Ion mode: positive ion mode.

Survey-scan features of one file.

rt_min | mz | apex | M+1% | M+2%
2.64 | 677.351 | 3.8e3 | - | -
2.64 | 790.246 | 3.3e3 | 74 | -
2.64 | 790.074 | 2.9e3 | 102 | -
2.64 | 677.496 | 4.4e3 | - | -
2.64 | 677.639 | 4.3e3 | - | -
2.64 | 320.124 | 3.5e3 | - | -
2.64 | 592.937 | 2.9e3 | - | -
2.64 | 646.628 | 2.7e3 | - | -
2.64 | 502.220 | 2.7e3 | 75 | -
2.65 | 593.063 | 3.6e3 | - | -
2.65 | 677.788 | 2.9e3 | - | -
2.65 | 508.755 | 5.1e3 | - | -
2.65 | 508.507 | 4.9e3 | 68 | -
2.65 | 236.999 | 2.8e3 | - | -
2.65 | 617.713 | 2.7e3 | - | -
2.66 | 255.945 | 2.0e4 | - | -
2.66 | 388.253 | 1.6e4 | 16 | -
2.66 | 393.208 | 1.5e4 | - | -
2.66 | 371.226 | 7.3e3 | - | -
2.66 | 360.213 | 2.8e3 | - | -
2.67 | 593.906 | 1.5e4 | - | -
2.67 | 593.707 | 9.4e3 | 19 | -
2.67 | 594.308 | 7.7e3 | - | -
2.67 | 742.130 | 6.5e3 | 47 | -
2.67 | 741.887 | 3.8e3 | 125 | -
2.67 | 177.138 | 3.3e3 | - | -
2.67 | 594.106 | 1.1e4 | - | -
2.67 | 495.093 | 4.9e3 | 49 | -
2.67 | 494.019 | 3.5e3 | 54 | -
2.67 | 494.922 | 3.3e3 | 145 | -
2.67 | 666.841 | 2.9e3 | 108 | -
2.68 | 667.093 | 4.2e3 | - | -
2.68 | 368.698 | 3.9e3 | - | -
2.68 | 701.765 | 3.5e3 | - | -
2.68 | 494.269 | 3.4e3 | - | -
2.68 | 585.144 | 3.4e3 | - | -
2.68 | 699.356 | 7.5e3 | - | -
2.68 | 699.102 | 5.4e3 | 101 | -
2.68 | 336.192 | 3.9e3 | - | -
2.68 | 687.321 | 3.9e3 | 70 | -
2.68 | 584.974 | 3.3e3 | 88 | -
2.68 | 271.916 | 3.1e3 | - | -
2.68 | 699.857 | 3.1e3 | - | -
2.68 | 701.966 | 3.1e3 | - | -
2.69 | 215.125 | 1.2e4 | - | -
2.69 | 257.975 | 8.6e3 | - | -
2.69 | 474.256 | 5.4e3 | 40 | -
2.69 | 377.144 | 4.4e3 | - | -
2.69 | 387.155 | 4.0e3 | - | -
2.69 | 469.009 | 3.3e3 | - | -
2.69 | 616.298 | 2.8e3 | 72 | -
2.69 | 605.309 | 6.7e3 | 63 | -
2.69 | 328.158 | 6.6e3 | 34 | -
2.69 | 450.499 | 6.4e3 | - | -
2.69 | 814.919 | 6.3e3 | 78 | -
2.69 | 417.703 | 5.8e3 | - | -
2.69 | 417.453 | 5.3e3 | 52 | -
2.69 | 556.265 | 4.5e3 | 96 | -
2.69 | 627.292 | 3.6e3 | 82 | -
2.69 | 468.760 | 3.2e3 | 59 | -
2.69 | 477.613 | 3.2e3 | 90 | -
2.69 | 218.974 | 2.8e3 | - | -
2.69 | 236.995 | 2.8e3 | - | -
2.70 | 272.183 | 1.1e4 | - | -
2.70 | 450.250 | 6.8e3 | 52 | -
2.70 | 271.920 | 3.1e3 | - | -
2.70 | 599.998 | 2.7e3 | 117 | -
2.70 | 830.402 | 5.8e3 | - | -
2.70 | 830.602 | 5.5e3 | - | -
2.70 | 793.189 | 4.7e3 | - | -
2.70 | 830.196 | 4.6e3 | - | -
2.70 | 630.306 | 3.1e3 | - | -
2.70 | 830.002 | 2.9e3 | - | -
2.71 | 948.962 | 1.7e4 | - | -
2.71 | 947.962 | 1.4e4 | - | -
2.71 | 766.561 | 1.2e4 | - | -
2.71 | 147.092 | 1.1e4 | - | -
2.71 | 766.360 | 1.0e4 | 17 | -
2.71 | 957.948 | 8.4e3 | - | -
2.71 | 787.369 | 8.2e3 | 59 | -
2.71 | 787.622 | 7.8e3 | - | -
2.71 | 957.696 | 7.0e3 | 97 | -
2.71 | 766.963 | 6.2e3 | - | -
2.71 | 787.119 | 4.9e3 | 44 | -
2.71 | 792.983 | 3.9e3 | - | -
2.71 | 330.205 | 3.9e3 | - | -
2.71 | 958.450 | 3.7e3 | - | -
2.71 | 793.585 | 3.7e3 | - | -
2.71 | 830.798 | 3.7e3 | - | -
2.71 | 630.097 | 3.7e3 | - | -
2.71 | 630.300 | 3.6e3 | - | -
2.71 | 967.441 | 3.0e3 | - | -
2.71 | 953.956 | 2.9e3 | 84 | -
2.71 | 774.144 | 2.9e3 | - | -
2.71 | 763.166 | 2.7e3 | - | -
2.71 | 991.231 | 2.7e3 | 81 | -
2.71 | 766.761 | 8.4e3 | - | -
2.71 | 793.378 | 4.8e3 | - | -
2.71 | 330.200 | 3.6e3 | - | -
2.71 | 953.703 | 3.3e3 | 101 | -
2.71 | 957.445 | 2.9e3 | - | -
2.71 | 755.566 | 2.8e3 | - | -
2.71 | 346.197 | 2.8e3 | - | -
2.71 | 755.371 | 2.6e3 | - | -
2.72 | 759.570 | 1.4e4 | - | -
2.72 | 766.160 | 4.2e3 | 70 | -
2.72 | 749.120 | 5.0e3 | 124 | -
2.72 | 698.375 | 4.1e3 | 73 | -
2.72 | 465.921 | 3.8e3 | - | -
2.73 | 749.373 | 7.2e3 | 47 | -
2.73 | 516.305 | 4.2e3 | 52 | -
2.73 | 511.759 | 3.2e3 | - | -
2.73 | 511.507 | 2.8e3 | 76 | -
2.73 | 736.166 | 2.7e3 | - | -
2.73 | 492.262 | 7.3e3 | 47 | -
2.73 | 737.389 | 5.5e3 | 64 | -
2.73 | 506.271 | 5.4e3 | 51 | -
2.73 | 504.581 | 3.1e3 | 73 | -
2.73 | 517.262 | 3.0e3 | 64 | -
2.73 | 495.287 | 2.7e3 | 37 | -
2.73 | 640.325 | 2.6e3 | 78 | -
2.74 | 491.931 | 1.0e4 | 71 | -
2.74 | 394.875 | 5.1e3 | 65 | -
2.74 | 622.801 | 4.5e3 | 62 | -
2.74 | 591.809 | 3.3e3 | 54 | -
2.74 | 332.217 | 3.0e3 | - | -
2.74 | 256.954 | 2.7e3 | - | -
2.74 | 478.236 | 1.9e4 | 57 | -
2.74 | 478.487 | 1.9e4 | - | -
2.74 | 413.883 | 1.4e4 | 59 | -
2.74 | 620.317 | 6.8e3 | 64 | -
2.74 | 478.989 | 4.9e3 | - | -
2.74 | 737.891 | 3.9e3 | 59 | -
2.74 | 440.246 | 3.8e3 | - | -
2.74 | 426.532 | 3.2e3 | 78 | -
2.74 | 487.976 | 3.0e3 | - | -
2.74 | 400.582 | 2.9e3 | - | -
2.74 | 258.133 | 2.7e3 | - | -
2.75 | 637.312 | 9.8e3 | 102 | -
2.75 | 257.979 | 8.6e3 | - | -
2.75 | 239.969 | 8.3e3 | - | -
2.75 | 440.500 | 3.5e3 | - | -
2.75 | 487.723 | 3.4e3 | 63 | -
2.75 | 432.280 | 2.0e4 | 16 | -
2.75 | 538.782 | 1.5e4 | 34 | -
2.75 | 437.236 | 1.3e4 | - | -
2.75 | 415.253 | 5.7e3 | - | -
2.75 | 431.228 | 5.7e3 | - | -
2.75 | 431.026 | 4.4e3 | - | -
2.75 | 717.704 | 4.1e3 | 100 | -
2.75 | 456.686 | 3.4e3 | 54 | -
2.75 | 718.368 | 3.2e3 | - | -
2.75 | 431.429 | 3.0e3 | - | -
2.76 | 538.529 | 1.3e4 | 78 | -
2.76 | 300.198 | 8.8e3 | 37 | -
2.76 | 384.871 | 4.8e3 | 66 | -
2.76 | 360.237 | 3.8e3 | - | -
2.76 | 576.804 | 3.3e3 | 64 | -
2.76 | 301.076 | 2.7e3 | - | -
2.76 | 263.138 | 2.0e4 | 14 | -
2.76 | 343.540 | 6.0e3 | 64 | -
2.76 | 514.805 | 3.2e3 | - | -
2.76 | 525.866 | 3.0e3 | - | -
2.77 | 343.128 | 1.6e4 | 17 | -
2.77 | 173.930 | 2.8e3 | - | -
2.77 | 526.066 | 2.7e3 | - | -
2.78 | 397.227 | 2.1e4 | 47 | -
2.78 | 215.092 | 4.2e3 | - | -
2.78 | 625.633 | 3.3e3 | 110 | -
2.78 | 456.483 | 3.2e3 | - | -
2.78 | 493.051 | 3.0e3 | - | -
2.78 | 456.233 | 3.0e3 | - | -
2.78 | 793.438 | 2.8e3 | - | -
2.78 | 583.312 | 8.7e3 | 103 | -
2.78 | 272.933 | 8.7e3 | - | -
2.78 | 492.650 | 8.3e3 | - | -
2.78 | 492.449 | 6.1e3 | - | -
2.78 | 492.849 | 5.9e3 | - | -
2.78 | 615.557 | 5.7e3 | 46 | -
2.78 | 437.737 | 5.3e3 | 59 | -
2.78 | 437.989 | 5.3e3 | - | -
2.78 | 156.041 | 5.1e3 | - | -
2.78 | 356.686 | 4.7e3 | 44 | -
2.78 | 615.306 | 4.3e3 | 106 | -
2.78 | 416.201 | 3.5e3 | 62 | -
2.79 | 248.223 | 9.8e3 | - | -
2.79 | 442.924 | 3.7e3 | - | -
2.79 | 882.567 | 3.2e3 | 50 | -
2.79 | 441.785 | 3.1e3 | 54 | -
2.79 | 911.951 | 2.9e3 | 107 | -
2.79 | 562.054 | 2.8e3 | - | -
2.79 | 706.392 | 2.7e3 | - | -
2.80 | 239.966 | 9.0e3 | - | -
2.80 | 481.496 | 5.2e3 | - | -
2.80 | 481.745 | 4.5e3 | - | -
2.80 | 328.223 | 2.8e3 | - | -
2.80 | 462.259 | 3.0e3 | - | -
2.80 | 472.770 | 2.8e3 | 64 | -
2.81 | 443.266 | 6.0e3 | 55 | -
2.81 | 236.992 | 2.9e3 | - | -
2.82 | 460.274 | 3.5e3 | - | -
2.82 | 434.233 | 6.1e3 | - | -
2.82 | 433.981 | 5.7e3 | 50 | -
2.82 | 554.301 | 4.6e3 | 89 | -
2.82 | 590.953 | 2.9e3 | 91 | -
2.82 | 429.481 | 2.7e3 | - | -
2.83 | 578.307 | 1.3e4 | 99 | -
2.83 | 695.038 | 4.3e3 | 123 | -
2.83 | 476.305 | 1.5e4 | 18 | -
2.83 | 481.261 | 7.8e3 | - | -
2.83 | 643.833 | 3.3e3 | 85 | -
2.83 | 424.163 | 2.8e3 | 32 | -
2.83 | 218.974 | 2.7e3 | - | -
2.84 | 498.943 | 5.7e3 | 19 | -
2.84 | 747.910 | 3.3e3 | 82 | -
2.84 | 236.073 | 2.9e3 | - | -
2.84 | 499.612 | 2.6e3 | - | -
2.85 | 588.764 | 4.0e3 | - | -
2.85 | 506.233 | 3.2e3 | 43 | -
2.85 | 607.738 | 3.0e3 | - | -
2.85 | 451.745 | 2.9e3 | 54 | -
2.85 | 376.562 | 2.8e3 | 63 | -
2.86 | 236.999 | 3.0e3 | - | -
2.86 | 538.278 | 6.9e3 | 82 | -
2.86 | 539.028 | 2.6e3 | - | -
2.87 | 578.253 | 8.8e3 | 78 | -
2.87 | 538.528 | 8.4e3 | - | -
2.87 | 847.898 | 7.5e3 | 80 | -
2.87 | 433.942 | 7.2e3 | 46 | -
2.87 | 434.192 | 6.7e3 | - | -
2.87 | 594.613 | 6.3e3 | 100 | -
2.87 | 554.264 | 5.0e3 | 67 | -
2.87 | 625.663 | 4.0e3 | 103 | -
2.87 | 717.368 | 2.9e3 | 108 | -
2.87 | 469.753 | 7.8e3 | 31 | -
2.87 | 469.501 | 7.3e3 | 56 | -
2.87 | 416.228 | 3.6e3 | - | -
2.87 | 256.951 | 2.8e3 | - | -
2.88 | 393.202 | 1.6e4 | 44 | -
2.88 | 393.452 | 1.4e4 | - | -
2.88 | 523.932 | 1.0e4 | 92 | -
2.88 | 501.605 | 2.8e3 | 96 | -
2.88 | 785.397 | 2.7e3 | - | -
2.89 | 520.803 | 1.2e4 | 60 | -
2.89 | 516.312 | 4.7e3 | 30 | -
2.89 | 577.552 | 3.0e3 | 38 | -
2.90 | 637.869 | 5.7e3 | 74 | -
2.90 | 282.907 | 3.8e3 | - | -
2.90 | 659.844 | 3.4e3 | 71 | -
2.91 | 520.333 | 9.6e3 | - | -
2.91 | 239.969 | 8.9e3 | - | -
2.91 | 681.379 | 4.3e3 | 86 | -
2.91 | 462.743 | 3.0e3 | 57 | -
2.91 | 445.257 | 2.6e3 | 35 | -
2.91 | 525.286 | 5.3e3 | - | -
2.92 | 256.954 | 3.0e3 | - | -
2.92 | 394.860 | 2.9e3 | - | -
2.93 | 572.814 | 5.3e3 | 56 | -
2.93 | 591.788 | 2.8e3 | 62 | -
2.93 | 564.322 | 6.0e3 | 79 | -
2.93 | 471.261 | 4.4e3 | - | -
2.93 | 471.008 | 3.7e3 | 67 | -
2.94 | 630.367 | 5.3e3 | 70 | -
2.94 | 564.815 | 4.4e3 | - | -
2.94 | 420.576 | 2.8e3 | 98 | -
2.94 | 506.757 | 2.7e3 | - | -
2.94 | 506.508 | 2.8e3 | 64 | -
2.94 | 611.353 | 2.8e3 | - | -
2.95 | 400.240 | 6.6e3 | 60 | -
2.95 | 610.844 | 3.9e3 | - | -
2.95 | 599.850 | 7.5e3 | 71 | -
2.95 | 514.803 | 2.8e3 | 73 | -
2.97 | 505.779 | 3.4e3 | - | -
2.97 | 505.523 | 2.9e3 | 73 | -
2.97 | 564.358 | 7.1e3 | 25 | -
2.97 | 569.310 | 2.9e3 | - | -
2.98 | 276.126 | 5.1e3 | - | -
2.98 | 522.202 | 3.6e3 | 46 | -
2.99 | 612.332 | 9.1e3 | 32 | -
2.99 | 459.230 | 5.0e3 | 56 | -
2.99 | 374.227 | 4.1e3 | - | -
2.99 | 360.212 | 2.9e3 | - | -
3.00 | 459.482 | 4.5e3 | - | -
3.00 | 183.185 | 2.8e3 | - | -
3.01 | 783.364 | 5.6e3 | - | -
3.02 | 88.023 | 7.4e3 | - | -
3.02 | 231.910 | 6.0e3 | - | -
3.02 | 361.868 | 2.6e3 | - | -
3.02 | 508.027 | 4.7e3 | - | -
3.02 | 266.214 | 3.1e3 | - | -
3.02 | 256.954 | 3.0e3 | - | -
3.03 | 257.975 | 7.4e3 | - | -
3.03 | 507.776 | 4.1e3 | 69 | -
3.03 | 556.324 | 3.1e3 | 68 | -
3.03 | 783.852 | 1.5e4 | 86 | -
3.03 | 535.555 | 6.5e3 | 69 | -
3.03 | 608.385 | 5.0e3 | - | -
3.03 | 652.024 | 3.6e3 | 116 | -
3.05 | 418.729 | 5.7e3 | 52 | -
3.05 | 478.294 | 3.2e3 | 60 | -
3.06 | 520.268 | 9.1e3 | 91 | -
3.06 | 779.900 | 3.7e3 | 78 | -
3.06 | 646.842 | 3.5e3 | 80 | -
3.06 | 270.208 | 2.8e3 | - | -
3.06 | 861.134 | 4.6e3 | 73 | -
3.06 | 689.710 | 4.0e3 | - | -
3.06 | 540.040 | 3.9e3 | - | -
3.06 | 539.792 | 3.3e3 | 82 | -
3.06 | 220.023 | 2.8e3 | - | -
3.07 | 689.311 | 5.6e3 | - | -
3.07 | 689.115 | 5.3e3 | - | -
3.07 | 689.509 | 4.3e3 | - | -
3.07 | 861.384 | 4.3e3 | 56 | -
3.07 | 730.379 | 2.9e3 | - | -
3.07 | 688.914 | 2.7e3 | - | -
3.08 | 689.107 | 5.1e3 | 20 | -
3.08 | 690.348 | 3.9e3 | 40 | -
3.08 | 408.211 | 3.2e3 | - | -
3.08 | 491.732 | 7.2e3 | 49 | -
3.08 | 484.247 | 6.7e3 | 47 | -
3.08 | 725.381 | 2.9e3 | 40 | -
3.08 | 503.226 | 2.9e3 | - | -
3.09 | 627.324 | 6.5e3 | 131 | -
3.09 | 736.874 | 5.2e3 | 68 | -
3.09 | 491.256 | 4.5e3 | 81 | -
3.09 | 834.977 | 4.1e3 | 90 | -
3.09 | 556.990 | 1.5e4 | 86 | -
3.09 | 627.331 | 6.7e3 | 38 | -
3.09 | 471.001 | 4.8e3 | - | -
3.09 | 470.749 | 3.9e3 | - | -
3.09 | 569.638 | 3.4e3 | 76 | -
3.09 | 652.413 | 3.4e3 | - | -
3.09 | 427.481 | 2.7e3 | - | -
3.10 | 674.902 | 4.6e3 | - | -
3.10 | 843.626 | 3.6e3 | 53 | -
3.10 | 675.306 | 3.2e3 | - | -
3.10 | 326.067 | 2.9e3 | - | -
3.10 | 675.104 | 3.9e3 | - | -
3.10 | 539.297 | 3.8e3 | - | -
3.10 | 843.377 | 3.3e3 | 33 | -
3.11 | 497.212 | 9.8e3 | 79 | -
3.11 | 745.314 | 3.5e3 | 94 | -
3.12 | 451.219 | 6.8e3 | 25 | -
3.12 | 506.518 | 4.7e3 | - | -
3.12 | 552.304 | 3.7e3 | - | -
3.12 | 236.999 | 3.0e3 | - | -
3.13 | 470.761 | 1.8e4 | 53 | -
3.13 | 422.551 | 5.8e3 | 63 | -
3.13 | 633.321 | 4.6e3 | 77 | -
3.13 | 675.016 | 2.9e3 | 82 | -
3.13 | 506.266 | 3.7e3 | 82 | -
3.13 | 513.812 | 3.3e3 | 67 | -
3.13 | 656.385 | 2.9e3 | - | -
3.14 | 273.166 | 1.6e4 | 12 | -
3.14 | 231.907 | 5.2e3 | - | -
3.14 | 789.426 | 4.0e3 | - | -
3.14 | 657.951 | 3.7e3 | - | -
3.14 | 655.894 | 3.1e3 | - | -
3.14 | 752.634 | 4.9e3 | 56 | -
3.14 | 717.754 | 4.0e3 | - | -
3.14 | 752.393 | 3.1e3 | 127 | -
3.14 | 602.512 | 3.1e3 | - | -
3.15 | 713.685 | 5.8e3 | 117 | -
3.15 | 717.576 | 4.7e3 | - | -
3.15 | 602.313 | 3.5e3 | - | -
3.15 | 713.421 | 3.4e3 | - | -
3.15 | 229.142 | 1.1e4 | 15 | -
3.15 | 217.107 | 6.2e3 | - | -
3.16 | 239.088 | 1.9e4 | - | -
3.16 | 260.185 | 7.8e3 | - | -
3.16 | 439.700 | 3.5e3 | 36 | -
3.16 | 840.435 | 3.5e3 | 59 | -
3.16 | 173.080 | 3.1e3 | - | -
3.16 | 521.021 | 6.1e3 | - | -
3.16 | 520.770 | 5.2e3 | 71 | -
3.16 | 840.449 | 4.4e3 | 47 | -
3.16 | 460.255 | 3.4e3 | - | -
3.16 | 694.024 | 3.3e3 | 137 | -
3.17 | 358.712 | 5.7e3 | 43 | -
3.17 | 394.196 | 4.8e3 | 35 | -
3.17 | 706.363 | 3.1e3 | - | -
3.17 | 256.954 | 2.8e3 | - | -
3.18 | 241.105 | 1.4e4 | 9 | -
3.18 | 464.284 | 2.9e3 | - | -
3.20 | 574.310 | 3.9e3 | - | -
3.21 | 126.989 | 3.9e3 | - | -
3.22 | 257.979 | 7.3e3 | - | -
3.22 | 271.117 | 4.5e3 | - | -
3.23 | 218.974 | 2.8e3 | - | -
3.23 | 548.780 | 2.7e3 | 78 | -
3.24 | 560.970 | 4.8e3 | 102 | -
3.25 | 645.843 | 3.6e3 | - | -
3.25 | 645.594 | 5.5e3 | 47 | -
3.26 | 622.343 | 6.7e3 | 62 | -
3.26 | 339.046 | 6.7e3 | - | -
3.26 | 450.040 | 4.4e3 | - | -
3.26 | 641.322 | 3.1e3 | - | -
3.26 | 472.023 | 2.9e3 | - | -
3.26 | 633.334 | 3.2e3 | 54 | -
3.27 | 259.203 | 1.3e4 | - | -
